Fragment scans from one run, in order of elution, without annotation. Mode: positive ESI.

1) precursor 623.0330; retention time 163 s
mass	I(rel)
136.062	52.5
136.089	29.7
152.054	26.8
155.084	24.6
245.047	23.2
253.119	25.0
286.137	54.7
346.187	25.0
414.237	23.2
454.232	26.1
456.214	23.9
540.008	50.7
558.015	26.8
623.034	100.0

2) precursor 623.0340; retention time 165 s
mass	I(rel)
112.052	44.4
128.089	42.7
136.060	70.8
173.093	40.4
286.139	57.9
341.153	38.0
361.782	38.0
397.158	38.6
402.181	38.6
540.010	100.0
558.043	43.9
587.607	39.2
621.366	38.0
623.028	99.4

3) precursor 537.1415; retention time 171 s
mass	I(rel)
190.186	10.1
197.132	10.6
205.016	64.3
223.026	79.9
241.037	100.0
242.040	12.2
259.046	16.3
260.055	11.2
311.107	11.4
358.067	10.9
371.078	53.5
371.170	10.8
379.182	10.6
389.098	13.8

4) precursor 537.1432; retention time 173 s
mass	I(rel)
100.973	5.8
177.994	5.2
205.016	47.7
206.022	6.2
223.027	100.0
224.027	11.2
241.037	86.1
259.048	24.8
355.097	9.4
371.080	66.0
371.145	4.9
372.078	10.1
389.095	8.6
391.126	8.0

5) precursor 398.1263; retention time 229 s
mass	I(rel)
98.038	9.1
105.068	9.9
117.001	9.4
189.021	72.2
207.032	100.0
208.033	21.8
209.039	12.8
223.003	11.7
224.996	11.9
225.043	93.5
226.039	11.4
243.053	12.7
248.058	12.9
284.095	9.8

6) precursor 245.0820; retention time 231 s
mass	I(rel)
105.070	72.9
106.079	12.8
107.089	12.6
113.028	12.9
119.087	14.2
122.032	11.6
170.047	30.7
171.030	12.9
184.003	12.4
184.089	14.2
189.021	23.8
198.092	12.6
207.032	100.0
225.042	25.0

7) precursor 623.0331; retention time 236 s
mass	I(rel)
101.059	33.7
133.095	32.6
149.056	42.3
316.151	37.7
353.960	37.1
370.974	37.1
405.696	42.3
455.986	58.2
513.434	32.0
522.891	34.3
540.011	87.4
558.026	38.3
607.945	67.4
623.027	100.0

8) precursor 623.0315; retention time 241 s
mass	I(rel)
121.066	31.3
156.098	31.8
164.953	44.1
198.059	36.4
295.229	34.9
329.098	36.9
420.988	31.8
464.140	32.8
471.061	31.8
540.003	63.6
605.957	51.3
607.953	46.2
621.222	33.3
623.033	100.0

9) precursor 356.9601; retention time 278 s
mass	I(rel)
105.034	64.6
106.041	8.8
114.093	7.4
120.016	17.3
150.943	7.6
167.086	7.3
168.995	100.0
169.026	7.8
169.995	16.5
195.077	11.3
196.086	9.2
197.059	10.8
201.958	8.0
312.121	6.5

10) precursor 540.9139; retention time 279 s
mass	I(rel)
153.000	35.6
200.954	12.0
210.064	33.4
352.946	100.0
353.946	19.0
354.945	77.0
355.950	20.8
379.033	76.4
380.044	16.2
381.029	70.9
382.031	31.4
446.922	12.3
538.912	34.3
540.913	32.5

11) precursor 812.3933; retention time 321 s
mass	I(rel)
184.070	47.3
186.158	10.4
298.270	19.4
303.228	100.0
304.233	19.4
401.197	18.6
415.208	10.0
417.160	18.0
418.159	10.7
419.239	18.9
435.175	10.7
437.196	25.0
440.200	17.0
534.176	10.8

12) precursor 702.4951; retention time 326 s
mass	I(rel)
119.086	7.8
124.999	6.7
176.068	7.0
184.072	100.0
185.072	19.5
191.867	6.6
197.112	7.2
238.227	7.4
259.125	8.2
288.289	80.0
289.297	18.7
289.342	6.7
327.919	7.0
518.319	6.6

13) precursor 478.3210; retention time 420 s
mass	I(rel)
93.066	6.1
123.115	5.9
133.088	12.3
153.130	6.2
213.091	6.1
294.321	6.9
297.247	7.7
298.695	6.8
345.230	6.3
371.326	7.4
387.280	6.2
445.001	6.1
449.285	6.0
478.321	100.0

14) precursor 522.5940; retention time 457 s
mass	I(rel)
133.066	13.1
173.085	12.7
197.084	12.9
219.205	12.7
237.103	14.0
265.017	13.3
265.146	15.8
267.167	15.0
313.295	13.1
316.901	13.7
337.232	13.5
383.352	36.3
384.365	23.8
522.597	100.0

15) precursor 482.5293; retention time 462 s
mass	I(rel)
124.091	15.4
140.071	18.8
181.089	16.0
217.027	16.2
254.286	23.6
284.239	16.9
376.257	15.6
442.456	19.5
464.529	16.5
465.344	17.1
480.396	15.4
480.513	37.7
480.545	20.6
482.530	100.0

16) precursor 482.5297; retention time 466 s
mass	I(rel)
129.108	16.8
163.074	15.4
223.193	14.7
226.255	23.9
255.289	16.1
256.269	17.5
258.279	15.6
282.314	14.9
286.312	19.8
464.512	26.4
465.517	16.3
470.181	14.3
480.513	23.4
482.527	100.0

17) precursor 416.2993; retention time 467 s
mass	I(rel)
103.991	2.7
126.060	4.2
129.071	2.9
153.053	100.0
154.056	13.6
154.100	2.9
155.075	3.1
159.012	3.2
165.166	3.0
171.064	11.7
184.074	3.6
195.060	2.9
233.224	2.8
264.267	3.4

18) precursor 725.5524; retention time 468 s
mass	I(rel)
109.027	11.3
115.849	10.3
118.085	10.8
138.055	10.2
159.019	10.3
184.072	100.0
184.102	11.9
185.076	32.2
260.203	10.3
313.280	10.6
446.141	11.6
542.488	20.3
553.250	12.5
725.549	24.9

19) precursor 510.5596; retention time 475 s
mass	I(rel)
161.133	10.3
205.106	10.4
222.122	10.1
228.087	10.3
230.112	15.6
248.129	15.1
254.282	25.3
282.312	14.5
286.303	16.6
449.289	15.1
451.329	30.6
492.556	13.1
508.580	19.0
510.559	100.0

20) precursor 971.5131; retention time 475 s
mass	I(rel)
95.079	8.1
184.071	10.8
269.218	7.9
291.225	7.4
333.272	6.8
335.218	100.0
335.262	8.4
336.224	20.7
336.287	6.6
403.289	6.8
637.438	6.9
638.308	17.1
659.292	17.9
660.289	14.6

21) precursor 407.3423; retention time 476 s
mass	I(rel)
95.064	11.4
112.110	10.7
117.075	6.8
121.028	7.1
125.001	7.2
164.950	7.0
182.092	7.7
184.071	28.0
196.128	7.6
247.255	7.3
249.137	7.6
288.339	7.8
339.217	7.0
407.342	100.0

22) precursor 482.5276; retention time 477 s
mass	I(rel)
110.109	13.9
137.090	11.6
153.120	11.3
199.052	13.6
226.249	13.9
254.139	10.6
254.282	36.2
259.285	10.6
276.874	10.6
282.323	18.4
437.315	11.6
464.522	24.2
480.513	28.9
482.529	100.0

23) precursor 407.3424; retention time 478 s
mass	I(rel)
111.117	10.8
124.999	5.1
151.103	5.5
152.111	4.9
165.162	5.2
184.071	42.7
222.116	7.3
257.221	6.2
264.268	17.7
265.276	9.5
368.367	5.1
382.269	5.0
405.299	5.3
407.341	100.0

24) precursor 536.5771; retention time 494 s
mass	I(rel)
133.101	12.6
163.076	11.5
165.159	10.7
177.114	10.6
177.167	11.0
193.124	11.5
198.051	10.6
216.060	12.7
282.316	20.6
337.246	11.4
366.366	11.7
397.364	100.0
398.366	53.1
536.576	55.7

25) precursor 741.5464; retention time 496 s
mass	I(rel)
114.867	8.4
124.093	8.3
184.072	100.0
263.234	14.4
319.269	13.3
320.318	9.7
599.495	26.8
600.500	18.5
601.521	15.7
602.525	8.8
603.533	62.2
604.542	24.2
682.477	13.9
683.493	15.3

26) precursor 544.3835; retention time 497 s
mass	I(rel)
139.075	22.7
151.076	23.7
161.062	23.7
167.073	28.1
179.070	21.6
183.061	20.7
185.079	30.4
189.052	18.6
192.145	19.7
207.065	50.1
225.073	100.0
225.121	33.6
226.076	36.4
259.280	18.1

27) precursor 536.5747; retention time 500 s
mass	I(rel)
111.113	13.0
121.061	10.7
197.162	11.0
213.088	15.6
228.084	10.7
264.273	16.6
284.293	13.0
380.382	10.9
397.366	23.2
398.373	13.8
520.595	13.2
521.405	10.4
530.839	12.5
536.574	100.0

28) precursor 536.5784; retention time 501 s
mass	I(rel)
102.067	11.7
133.091	11.9
175.044	13.5
219.166	12.7
254.138	11.3
264.267	18.2
269.038	11.7
282.277	13.7
282.313	13.9
397.368	18.0
401.678	11.3
423.210	13.1
519.470	12.1
536.577	100.0

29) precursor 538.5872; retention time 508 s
mass	I(rel)
128.151	11.6
133.085	9.9
197.080	9.5
220.093	9.6
258.283	11.2
264.115	9.9
276.116	10.6
282.315	15.5
286.307	19.9
397.364	23.3
482.303	11.2
521.571	13.0
536.571	78.3
538.588	100.0

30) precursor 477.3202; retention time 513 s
mass	I(rel)
133.112	63.8
143.108	88.4
146.082	72.5
154.059	100.0
155.055	78.3
192.118	65.2
228.240	69.6
249.150	66.7
269.251	81.2
365.194	84.1
431.305	65.2
437.095	97.1
475.288	85.5
475.321	72.5

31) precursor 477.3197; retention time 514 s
mass	I(rel)
131.083	43.5
135.050	46.9
149.057	52.2
153.059	85.2
154.052	53.9
165.091	40.9
207.806	50.4
254.287	41.7
266.992	48.7
283.071	47.8
339.272	44.3
407.396	46.1
433.218	55.7
477.318	100.0

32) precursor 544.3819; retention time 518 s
mass	I(rel)
151.071	19.4
163.112	14.3
167.070	46.8
179.071	20.5
183.063	24.1
184.067	20.3
185.080	100.0
186.086	24.9
207.065	51.9
225.076	67.7
258.277	15.5
264.124	14.5
281.137	28.0
482.376	19.2

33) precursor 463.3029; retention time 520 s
mass	I(rel)
105.072	22.2
141.051	15.9
155.005	15.7
157.048	23.7
164.922	15.0
182.061	16.2
195.138	15.9
201.131	16.2
263.169	15.0
351.176	43.2
352.174	28.5
407.236	22.9
423.323	19.6
463.300	100.0

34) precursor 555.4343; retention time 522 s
mass	I(rel)
124.111	18.6
151.072	19.7
179.067	16.5
197.080	47.1
223.060	18.6
234.109	22.1
236.128	84.0
237.128	24.3
252.120	26.7
254.136	100.0
272.194	15.6
276.122	25.2
411.385	28.4
412.382	19.5

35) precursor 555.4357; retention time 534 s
mass	I(rel)
163.108	15.6
179.068	18.1
179.111	9.4
190.121	17.6
197.082	20.4
208.132	18.5
234.111	17.9
236.127	56.4
239.102	9.8
252.121	18.3
253.123	10.4
254.139	100.0
255.141	22.4
446.246	10.0

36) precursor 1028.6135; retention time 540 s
mass	I(rel)
149.020	8.0
391.278	9.1
407.264	11.1
408.248	9.4
412.388	8.2
413.269	29.2
414.267	10.2
494.568	15.2
565.246	9.5
621.313	100.0
622.309	52.3
623.316	9.7
643.294	21.5
659.265	15.2

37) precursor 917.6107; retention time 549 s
mass	I(rel)
259.168	18.8
415.175	39.5
471.238	100.0
527.301	85.8
528.299	47.9
563.224	21.8
581.237	55.3
582.238	38.4
619.289	24.0
637.299	60.9
638.310	30.7
675.350	24.5
693.363	28.3
694.372	15.7

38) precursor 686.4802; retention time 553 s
mass	I(rel)
184.073	14.5
233.080	27.1
248.888	11.3
251.090	82.0
269.100	100.0
270.102	20.1
271.120	13.3
282.277	12.5
307.147	11.5
308.143	22.3
309.153	18.0
325.163	44.4
407.354	10.1
628.446	10.9

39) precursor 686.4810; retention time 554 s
mass	I(rel)
187.073	18.7
205.085	33.7
251.091	98.0
253.099	21.7
269.101	100.0
270.105	71.9
307.152	26.0
308.147	57.3
309.156	24.2
310.156	20.6
311.110	23.8
325.162	56.2
326.161	19.3
364.208	26.8

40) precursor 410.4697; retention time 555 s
mass	I(rel)
123.092	15.1
132.044	11.6
159.115	10.4
177.167	10.6
184.074	20.3
187.149	12.0
242.283	9.7
250.116	10.6
264.271	19.7
265.262	11.1
307.303	12.0
352.356	11.4
393.386	9.9
410.471	100.0

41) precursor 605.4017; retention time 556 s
mass	I(rel)
225.077	66.0
276.157	30.7
290.144	18.8
304.156	15.9
322.166	85.0
322.204	17.3
323.169	35.5
381.147	26.5
433.260	15.9
434.291	26.1
493.271	26.7
545.371	24.4
603.420	15.9
605.402	100.0

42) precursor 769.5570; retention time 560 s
mass	I(rel)
184.072	100.0
295.116	12.4
332.143	13.4
334.162	17.6
335.168	12.2
337.138	13.5
352.180	20.1
353.172	15.6
408.236	18.5
480.512	25.5
481.513	11.5
494.567	11.0
625.515	19.8
627.536	12.2

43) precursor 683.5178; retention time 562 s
mass	I(rel)
205.085	18.4
223.098	11.6
233.080	14.7
251.088	100.0
252.093	22.8
269.099	92.4
306.129	12.1
308.148	68.9
309.152	27.1
311.105	11.1
325.164	42.8
326.158	21.8
340.356	10.9
364.207	19.6

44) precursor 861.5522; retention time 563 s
mass	I(rel)
184.072	100.0
283.015	17.4
415.175	42.6
416.168	22.3
471.233	34.7
472.238	24.7
494.565	23.0
510.564	20.1
522.597	20.1
527.300	40.4
528.302	19.6
581.239	21.1
619.298	16.1
637.307	23.4

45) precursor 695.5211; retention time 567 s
mass	I(rel)
115.120	8.8
184.070	13.5
217.097	8.8
252.093	9.2
275.150	9.0
316.282	10.1
320.149	100.0
321.151	38.4
338.156	15.5
394.219	25.4
551.496	9.0
632.446	11.7
692.453	9.7
693.474	11.5

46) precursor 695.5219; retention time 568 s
mass	I(rel)
184.071	15.4
251.096	9.0
254.097	9.7
256.133	10.0
270.105	12.5
274.148	9.0
302.137	15.1
320.149	100.0
321.152	36.3
376.212	20.0
494.560	9.2
506.344	8.9
691.437	10.6
692.455	15.2

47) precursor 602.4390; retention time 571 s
mass	I(rel)
124.086	11.7
179.065	9.0
207.063	26.0
225.073	82.6
226.078	14.3
243.083	12.2
281.137	26.7
299.147	11.5
321.239	8.9
337.197	9.5
490.313	8.9
502.500	9.0
600.416	18.4
602.439	100.0

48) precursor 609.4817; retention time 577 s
mass	I(rel)
147.116	10.7
174.124	23.1
177.125	12.7
204.137	64.1
205.139	23.3
248.128	18.8
250.145	14.6
266.135	12.4
276.120	100.0
277.124	23.0
282.310	17.5
294.134	17.1
350.194	11.1
480.514	10.0

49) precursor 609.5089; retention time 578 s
mass	I(rel)
121.070	12.3
174.135	15.7
177.131	14.1
204.145	62.4
205.147	11.2
248.141	6.1
250.151	11.1
266.151	6.2
276.135	100.0
277.138	21.5
294.145	11.7
350.209	7.5
606.722	6.8
607.715	6.4

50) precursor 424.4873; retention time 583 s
mass	I(rel)
139.106	9.9
153.159	8.7
159.118	9.8
198.220	15.2
214.256	15.1
226.249	9.3
228.267	12.3
254.281	14.8
258.275	12.0
270.312	9.9
320.735	9.5
342.234	9.3
408.455	10.4
424.488	100.0

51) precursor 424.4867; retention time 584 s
mass	I(rel)
107.093	8.9
149.132	7.6
179.187	8.9
198.220	17.7
200.229	8.1
203.215	7.7
212.239	7.8
214.250	10.7
226.252	13.0
240.235	7.9
254.283	7.9
270.316	8.3
376.369	8.2
424.486	100.0

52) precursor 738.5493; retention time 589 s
mass	I(rel)
164.008	13.8
184.073	100.0
185.075	8.4
313.269	6.8
348.145	4.4
494.562	4.4
495.582	5.7
510.554	5.5
598.499	4.3
599.503	10.6
600.515	7.7
734.493	5.5
735.499	9.6
738.550	20.4

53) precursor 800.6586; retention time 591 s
mass	I(rel)
184.072	100.0
247.239	6.1
264.267	36.0
265.269	6.5
482.522	6.8
522.593	9.0
590.582	9.6
602.584	42.7
603.584	11.2
604.601	7.3
620.593	14.7
621.478	6.5
745.481	5.9
782.660	5.7

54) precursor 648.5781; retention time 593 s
mass	I(rel)
124.103	11.4
218.190	10.5
252.304	11.4
264.307	100.0
265.308	27.1
276.200	11.2
282.318	16.7
286.183	18.5
322.212	19.0
350.207	20.2
360.262	17.4
378.284	24.4
406.278	15.5
490.425	11.4

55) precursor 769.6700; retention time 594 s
mass	I(rel)
184.099	69.6
184.132	19.8
203.206	24.4
307.129	15.0
321.184	15.5
339.187	17.3
339.330	14.9
341.352	34.0
402.434	16.0
625.616	14.6
626.620	14.5
627.623	100.0
628.631	41.6
629.631	24.5

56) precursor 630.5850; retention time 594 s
mass	I(rel)
169.069	12.8
195.090	20.7
197.109	17.4
221.078	38.7
222.081	14.8
223.091	18.1
239.090	63.2
241.105	100.0
243.111	13.1
282.340	14.8
295.159	14.8
297.172	15.4
313.176	23.3
521.384	15.3

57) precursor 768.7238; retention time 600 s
mass	I(rel)
144.146	22.4
184.114	27.0
203.221	29.7
263.147	24.2
307.150	24.4
325.164	31.8
330.349	29.2
341.381	25.1
494.674	41.5
625.653	34.4
627.672	100.0
627.746	22.6
628.671	26.9
629.685	30.9

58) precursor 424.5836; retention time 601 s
mass	I(rel)
99.115	68.0
205.107	80.8
205.204	75.6
235.176	78.2
241.190	92.3
315.290	66.7
321.356	71.8
325.355	71.8
347.254	78.2
347.936	74.4
368.348	66.7
381.299	68.0
395.244	68.0
409.496	100.0

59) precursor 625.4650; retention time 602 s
mass	I(rel)
163.074	19.8
175.096	19.8
181.047	41.4
207.064	19.5
209.079	47.0
211.060	22.7
213.076	48.6
235.059	61.6
253.070	100.0
254.069	25.5
258.276	22.5
264.268	45.5
282.315	29.5
510.545	19.8

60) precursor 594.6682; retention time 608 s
mass	I(rel)
92.869	4.1
252.303	15.9
253.303	7.0
264.306	100.0
265.309	28.5
282.320	17.7
283.317	9.6
292.342	10.7
312.371	4.4
325.308	5.8
538.675	4.4
574.557	4.2
591.654	4.8
591.713	4.4

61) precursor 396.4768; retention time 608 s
mass	I(rel)
117.141	11.5
147.143	9.5
149.153	11.6
172.193	17.9
173.196	17.0
200.232	23.9
215.129	9.6
228.264	21.7
256.306	11.5
284.334	34.6
323.318	10.0
394.401	29.2
394.464	11.6
396.476	100.0

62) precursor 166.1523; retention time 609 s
mass	I(rel)
95.090	9.0
107.095	31.2
107.129	13.5
109.118	10.0
110.109	10.0
120.097	8.6
120.141	8.4
122.111	15.9
124.128	100.0
125.130	12.6
126.098	11.3
136.134	8.0
148.135	9.3
149.172	9.0

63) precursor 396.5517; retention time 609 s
mass	I(rel)
61.080	34.8
109.143	36.0
110.138	36.6
116.142	56.1
121.142	33.5
123.120	32.9
124.124	35.4
144.187	39.0
154.201	37.2
195.206	36.0
208.205	34.2
221.276	34.2
309.999	39.0
394.474	100.0

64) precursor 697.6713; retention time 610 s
mass	I(rel)
119.109	100.0
120.114	24.9
121.119	14.3
163.115	15.2
184.105	33.3
205.126	13.8
252.319	15.2
264.316	22.2
280.316	14.3
367.336	15.2
413.409	15.6
510.653	18.1
529.563	14.0
695.766	15.8

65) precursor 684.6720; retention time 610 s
mass	I(rel)
117.121	20.9
119.110	24.5
149.160	14.0
153.122	13.8
205.080	15.0
221.185	18.8
225.117	100.0
226.120	22.3
243.132	24.0
281.191	14.3
299.375	15.0
495.506	19.0
644.547	15.9
682.849	17.8

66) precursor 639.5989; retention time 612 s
mass	I(rel)
167.096	5.9
179.102	21.1
197.118	14.5
207.103	22.5
211.099	6.0
225.117	100.0
226.120	15.9
243.131	12.8
264.169	15.2
264.317	7.6
265.175	6.9
337.301	9.1
389.419	7.1
495.539	5.3

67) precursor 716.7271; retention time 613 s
mass	I(rel)
184.126	33.5
184.159	13.5
226.148	14.8
260.151	15.4
263.312	22.8
306.355	16.3
337.368	17.9
510.708	15.6
575.667	100.0
575.740	16.3
576.676	50.8
577.688	43.7
578.681	21.1
661.648	32.5

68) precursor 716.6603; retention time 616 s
mass	I(rel)
110.091	11.5
124.118	11.2
133.109	14.4
164.041	23.6
184.108	29.2
263.282	11.6
313.334	12.1
313.369	11.2
325.331	11.5
339.353	13.8
575.613	100.0
576.620	45.6
577.629	40.2
578.635	12.1

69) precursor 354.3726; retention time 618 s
mass	I(rel)
107.089	12.0
112.113	12.9
131.090	12.0
173.148	16.6
184.072	16.6
184.095	12.9
256.263	12.9
265.111	13.3
285.302	12.4
296.149	12.2
298.313	15.7
336.365	13.1
337.368	12.6
354.374	100.0

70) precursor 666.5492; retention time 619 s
mass	I(rel)
174.126	13.5
202.128	6.9
204.136	44.7
205.140	15.5
220.136	11.3
248.126	7.9
250.141	14.0
264.269	15.3
276.124	100.0
277.126	34.6
294.129	28.2
510.559	29.5
530.423	7.8
663.487	7.3

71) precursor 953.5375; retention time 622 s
mass	I(rel)
402.410	15.0
406.181	23.4
415.179	20.2
462.252	17.6
510.563	35.3
527.293	16.8
563.227	100.0
564.229	35.7
619.293	25.8
675.348	20.3
676.350	24.9
729.283	38.1
731.414	28.9
732.416	39.4

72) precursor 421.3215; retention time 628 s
mass	I(rel)
107.088	12.6
121.099	14.3
123.119	15.1
153.071	14.1
175.118	12.2
208.202	13.0
211.088	14.3
224.095	16.6
269.140	11.7
321.144	14.1
323.251	11.1
419.303	12.2
419.360	12.0
421.320	100.0

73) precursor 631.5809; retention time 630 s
mass	I(rel)
117.113	21.2
167.097	20.1
223.914	19.5
239.281	19.2
250.294	18.9
261.265	20.3
265.307	26.4
319.269	23.2
329.202	23.5
337.322	20.1
377.316	26.1
628.758	20.6
629.690	20.9
631.582	100.0

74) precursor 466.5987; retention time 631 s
mass	I(rel)
121.118	44.4
123.094	47.4
215.254	49.6
228.261	47.4
242.286	45.9
244.304	47.4
256.302	62.4
258.314	100.0
275.156	49.6
282.354	59.4
287.211	78.2
293.316	46.6
321.297	44.4
441.390	54.9

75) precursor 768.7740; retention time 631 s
mass	I(rel)
184.125	15.5
265.146	14.1
283.161	19.8
285.174	21.5
307.168	20.2
325.183	24.6
335.243	13.3
341.399	52.9
381.262	20.2
437.338	19.0
625.696	13.5
627.712	100.0
628.717	42.6
766.788	21.3

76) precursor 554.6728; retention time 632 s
mass	I(rel)
107.120	42.8
121.135	57.1
181.100	61.0
237.112	44.2
273.342	44.2
313.264	50.6
464.654	75.3
482.670	55.2
492.696	89.6
510.711	49.3
511.707	52.0
519.653	59.1
551.783	100.0
552.779	73.4

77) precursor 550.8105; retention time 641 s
mass	I(rel)
124.138	5.0
133.149	4.9
189.225	4.8
280.968	5.9
464.678	5.0
465.678	5.2
482.690	7.2
492.707	13.0
493.715	11.0
510.736	7.2
520.756	6.1
533.717	8.8
548.788	5.3
550.812	100.0

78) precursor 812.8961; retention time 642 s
mass	I(rel)
184.134	100.0
279.178	50.1
291.296	12.4
297.196	60.2
313.199	12.9
353.278	35.4
391.408	13.8
508.743	12.0
619.752	12.0
627.855	13.6
809.863	12.0
810.867	13.5
811.146	16.0
812.886	13.1

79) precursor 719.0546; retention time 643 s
mass	I(rel)
162.188	15.6
184.136	32.8
482.685	14.1
483.693	15.1
487.691	13.6
494.735	19.0
510.733	26.8
562.628	13.6
575.695	100.0
576.703	20.7
577.713	44.7
578.713	15.3
717.045	20.5
719.056	69.1

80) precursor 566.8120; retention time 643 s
mass	I(rel)
110.113	16.5
250.308	16.7
492.815	16.5
510.734	35.4
511.732	34.0
520.755	29.7
521.757	18.2
522.736	34.2
523.747	22.9
548.795	16.7
564.702	100.0
564.788	22.9
564.818	29.0
566.809	37.3

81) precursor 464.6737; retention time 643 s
mass	I(rel)
125.170	11.8
166.159	12.0
185.042	9.2
207.228	14.9
232.287	9.4
237.185	9.2
279.205	10.1
287.801	10.8
313.277	9.7
321.348	11.3
326.285	10.4
418.477	8.9
462.430	12.1
464.674	100.0

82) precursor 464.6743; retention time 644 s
mass	I(rel)
109.114	17.4
123.123	18.3
124.128	19.1
132.139	15.2
156.188	15.7
163.187	16.3
233.163	18.8
241.256	18.3
391.376	17.4
405.379	14.3
435.206	18.0
461.502	17.7
462.653	22.2
464.674	100.0

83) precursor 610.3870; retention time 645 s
mass	I(rel)
149.094	14.2
221.156	16.3
239.174	44.6
241.172	7.1
267.089	11.0
281.143	10.7
285.103	17.4
299.159	29.7
300.162	10.1
345.088	10.0
355.188	100.0
356.188	26.4
357.187	13.4
415.171	9.7

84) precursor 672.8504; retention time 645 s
mass	I(rel)
124.130	21.2
133.128	9.1
134.128	10.0
149.155	9.9
161.161	9.9
166.156	9.7
303.272	10.3
309.305	9.1
315.380	9.5
400.485	9.9
439.650	8.9
494.724	11.5
670.910	11.7
672.848	100.0

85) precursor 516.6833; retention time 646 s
mass	I(rel)
61.988	17.1
97.130	12.2
109.138	12.6
145.079	12.0
146.073	11.3
148.137	13.9
235.250	12.4
476.565	10.7
495.731	22.2
498.673	12.0
513.739	69.4
514.578	14.3
514.706	100.0
516.687	20.5

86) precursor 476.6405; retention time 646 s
mass	I(rel)
109.136	78.6
121.130	82.9
124.130	94.3
125.136	82.9
127.123	75.7
155.170	81.4
242.158	77.1
289.269	81.4
373.403	70.0
403.487	68.6
431.373	78.6
459.466	97.2
474.552	81.4
474.660	100.0

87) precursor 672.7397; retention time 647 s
mass	I(rel)
101.088	10.9
124.106	32.4
125.093	10.2
151.106	10.7
175.123	10.3
177.176	10.5
209.183	12.7
283.312	10.9
300.335	10.3
371.309	13.9
395.708	10.7
542.614	10.3
604.680	12.7
672.741	100.0

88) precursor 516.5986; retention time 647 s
mass	I(rel)
125.111	16.3
134.092	13.7
266.335	17.3
302.347	13.0
315.251	13.5
323.769	15.4
324.377	14.7
367.282	12.7
378.657	16.8
404.336	15.4
469.472	14.7
499.583	12.7
513.653	27.6
514.619	100.0

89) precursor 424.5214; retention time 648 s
mass	I(rel)
102.107	3.4
149.157	2.1
163.136	1.7
171.183	2.1
172.196	2.4
200.233	12.6
214.247	1.7
228.271	5.9
256.305	9.4
261.754	1.8
284.343	2.2
306.878	1.7
316.151	1.8
424.522	100.0

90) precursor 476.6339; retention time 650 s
mass	I(rel)
124.116	41.2
136.130	45.0
136.153	43.5
138.181	35.9
181.219	42.0
211.271	100.0
218.225	49.6
235.217	38.9
235.281	40.5
265.254	34.4
311.298	35.9
383.306	34.4
387.451	34.4
413.326	55.7

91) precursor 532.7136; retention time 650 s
mass	I(rel)
108.115	15.4
109.091	15.7
111.083	14.5
123.125	14.2
125.061	14.0
133.140	17.2
136.160	15.4
345.248	17.4
394.345	14.0
502.672	14.2
529.728	24.8
530.638	14.2
530.710	18.6
532.712	100.0

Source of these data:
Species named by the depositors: Pseudomonas aeruginosa group
Mass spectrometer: maXis
Study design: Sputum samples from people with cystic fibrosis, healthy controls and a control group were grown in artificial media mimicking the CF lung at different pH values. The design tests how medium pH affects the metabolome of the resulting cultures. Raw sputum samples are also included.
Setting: pH 7
Material: sputum culture in artificial CF medium
Study: WinCF pH Experiments
